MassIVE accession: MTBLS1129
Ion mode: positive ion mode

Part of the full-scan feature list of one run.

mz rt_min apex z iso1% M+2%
718.425 4.04 2.7e5 2 85 -
585.573 4.04 2.6e5 - - -
716.702 4.04 2.3e5 - - -
574.936 4.04 2.1e5 1 49 -
712.921 4.04 2.0e5 2 60 -
579.538 4.04 2.0e5 - - -
949.251 4.04 1.8e5 - - -
717.942 4.04 1.8e5 - - -
711.690 4.04 1.8e5 2 101 -
713.180 4.04 1.8e5 - - -
948.585 4.04 1.6e5 1 62 -
727.209 4.05 6.1e5 - - -
728.444 4.05 5.9e5 - - -
586.158 4.05 4.2e5 - - -
726.955 4.05 4.0e5 2 119 -
586.563 4.05 3.7e5 - - -
587.357 4.05 3.5e5 - - -
722.944 4.05 3.4e5 2 79 -
718.682 4.05 3.2e5 - - -
585.374 4.05 3.1e5 - - -
578.356 4.05 3.0e5 - - -
575.154 4.05 2.7e5 - - -
582.754 4.05 2.5e5 - - -
727.708 4.05 2.4e5 - - -
583.159 4.05 2.2e5 - - -
728.943 4.05 2.1e5 - - -
724.177 4.05 2.1e5 2 47 -
573.937 4.05 2.1e5 - - -
579.334 4.05 2.0e5 - - -
714.431 4.05 1.9e5 - - -
586.940 4.05 1.6e5 - - -
595.168 4.05 4.4e5 - - -
728.191 4.05 4.0e5 - - -
591.760 4.05 3.4e5 - - -
594.179 4.05 3.2e5 - - -
729.694 4.05 3.1e5 - - -
595.368 4.05 3.0e5 - - -
587.565 4.05 2.7e5 - - -
729.429 4.05 2.5e5 1 29 21
591.560 4.05 2.4e5 - - -
594.378 4.05 2.2e5 - - -
590.774 4.05 2.2e5 - - -
738.716 4.05 2.1e5 - - -
739.949 4.05 2.0e5 - - -
590.973 4.05 1.9e5 - - -
963.257 4.05 1.7e5 3 143 -
571.750 4.05 1.6e5 - - -
725.427 4.05 1.6e5 - - -
722.695 4.05 1.5e5 2 127 -
739.449 4.06 5.9e5 - - -
738.211 4.06 5.1e5 - - -
739.199 4.06 4.5e5 2 88 -
749.218 4.06 4.1e5 2 47 -
596.167 4.06 3.3e5 - - -
594.962 4.06 3.2e5 - - -
603.974 4.06 3.1e5 - - -
737.963 4.06 3.1e5 - - -
740.690 4.06 2.8e5 - - -
604.170 4.06 2.7e5 - - -
595.959 4.06 2.4e5 - - -
740.436 4.06 2.3e5 2 76 -
734.210 4.06 2.3e5 - - -
584.158 4.06 2.2e5 - - -
735.197 4.06 2.2e5 - - -
597.147 4.06 2.1e5 - - -
977.931 4.06 2.0e5 3 142 -
588.339 4.06 2.0e5 - - -
602.984 4.06 2.0e5 - - -
600.766 4.06 2.0e5 - - -
588.141 4.06 1.9e5 - - -
592.546 4.06 1.7e5 1 49 -
734.932 4.06 1.7e5 2 85 -
750.457 4.06 4.8e5 - - -
750.206 4.06 3.7e5 2 87 -
761.458 4.06 3.5e5 - - -
603.771 4.06 3.0e5 - - -
600.562 4.06 2.8e5 - - -
748.966 4.06 2.7e5 2 131 -
744.961 4.06 2.6e5 2 53 -
592.763 4.06 2.5e5 - - -
751.697 4.06 2.5e5 - - -
600.370 4.06 2.4e5 - - -
605.173 4.06 2.2e5 - - -
751.441 4.06 2.0e5 2 81 -
601.349 4.06 2.0e5 1 49 -
596.947 4.06 2.0e5 - - -
592.964 4.06 1.9e5 - - -
746.451 4.06 1.8e5 - - -
745.214 4.06 1.7e5 - - -
750.959 4.06 1.7e5 - - -
992.609 4.06 1.7e5 3 174 -
746.195 4.06 1.6e5 - - -
597.347 4.06 1.5e5 - - -
760.224 4.07 3.7e5 2 48 -
761.207 4.07 3.5e5 2 85 -
609.373 4.07 2.9e5 - - -
612.574 4.07 2.7e5 - - -
759.977 4.07 2.5e5 2 123 -
601.567 4.07 2.1e5 - - -
609.171 4.07 1.9e5 - - -
609.573 4.07 1.8e5 - - -
755.964 4.07 1.7e5 - - -
611.784 4.07 1.7e5 - - -
601.765 4.07 1.6e5 - - -
605.749 4.07 1.5e5 - - -
761.467 4.07 4.5e5 - - -
771.233 4.07 3.4e5 2 55 -
618.176 4.07 2.5e5 - - -
613.777 4.07 2.4e5 - - -
621.579 4.07 2.2e5 - - -
762.705 4.07 2.1e5 - - -
762.448 4.07 2.1e5 2 71 -
621.384 4.07 2.1e5 - - -
621.782 4.07 1.8e5 - - -
622.364 4.07 1.8e5 - - -
622.786 4.07 1.6e5 - - -
772.973 4.07 1.6e5 - - -
772.471 4.08 4.2e5 - - -
772.720 4.08 2.9e5 - - -
767.465 4.08 2.6e5 - - -
622.577 4.08 2.4e5 - - -
766.973 4.08 2.3e5 - - -
770.981 4.08 2.3e5 2 143 -
773.712 4.08 2.2e5 - - -
630.384 4.08 2.0e5 - - -
630.589 4.08 1.8e5 - - -
629.397 4.08 1.7e5 - - -
773.458 4.08 1.7e5 2 99 -
610.577 4.08 1.6e5 - - -
618.962 4.08 1.6e5 - - -
606.970 4.08 1.5e5 - - -
617.182 4.08 1.5e5 - - -
767.951 4.08 1.5e5 2 143 -
782.490 4.08 3.0e5 - - -
783.223 4.08 2.8e5 2 105 -
782.238 4.08 2.8e5 - - -
623.364 4.08 2.4e5 1 55 -
779.213 4.08 1.8e5 - - -
768.204 4.08 1.7e5 1 39 -
516.317 4.08 1.7e5 2 49 -
630.186 4.08 1.7e5 - - -
623.563 4.08 1.6e5 - - -
781.987 4.08 1.5e5 - - -
631.587 4.08 1.5e5 - - -
794.476 4.09 3.1e5 - - -
783.467 4.09 3.0e5 - - -
793.244 4.09 2.5e5 2 56 -
794.227 4.09 2.3e5 2 103 -
627.982 4.09 2.1e5 - - -
784.716 4.09 2.0e5 - - -
788.985 4.09 1.9e5 2 62 -
632.367 4.09 1.8e5 - - -
780.461 4.09 1.8e5 - - -
615.777 4.09 1.7e5 - - -
795.467 4.09 1.5e5 - - -
795.718 4.09 1.5e5 1 48 -
792.990 4.09 1.5e5 2 149 -
789.969 4.09 1.5e5 - - -
805.487 4.09 3.1e5 - - -
804.253 4.09 2.2e5 2 49 -
636.790 4.09 2.1e5 - - -
805.235 4.09 2.1e5 2 90 -
644.591 4.09 1.8e5 - - -
624.783 4.09 1.7e5 - - -
635.572 4.09 1.6e5 - - -
640.974 4.09 1.6e5 1 61 -
816.490 4.10 2.5e5 - - -
816.742 4.10 1.8e5 - - -
653.397 4.10 1.6e5 - - -
628.187 4.10 1.6e5 - - -
636.989 4.10 1.5e5 - - -
645.795 4.10 1.5e5 - - -
810.995 4.10 1.8e5 2 138 -
642.193 4.10 1.5e5 - - -
538.328 4.11 2.2e5 2 50 -
827.495 4.11 2.1e5 1 61 -
826.261 4.11 2.0e5 2 60 -
827.250 4.11 1.7e5 2 107 -
826.509 4.11 1.7e5 - - -
650.995 4.11 1.5e5 - - -
221.138 4.12 3.9e5 - - -
243.152 4.12 3.2e5 - - -
679.414 4.12 2.7e5 - - -
133.086 4.12 2.5e5 - - -
547.334 4.12 2.3e5 - - -
309.192 4.12 2.3e5 - - -
838.504 4.12 1.9e5 - - -
837.272 4.12 1.7e5 2 69 -
838.256 4.12 1.7e5 2 98 -
802.480 4.12 1.7e5 2 72 -
837.521 4.12 1.6e5 - - -
833.009 4.12 1.5e5 2 66 -
177.112 4.12 3.0e5 - - -
560.342 4.12 2.5e5 2 44 -
849.509 4.12 2.1e5 1 41 -
855.516 4.12 2.1e5 1 65 -
667.391 4.12 1.8e5 1 49 -
824.492 4.12 1.8e5 2 65 -
849.261 4.12 1.7e5 2 89 -
287.180 4.12 1.6e5 2 26 -
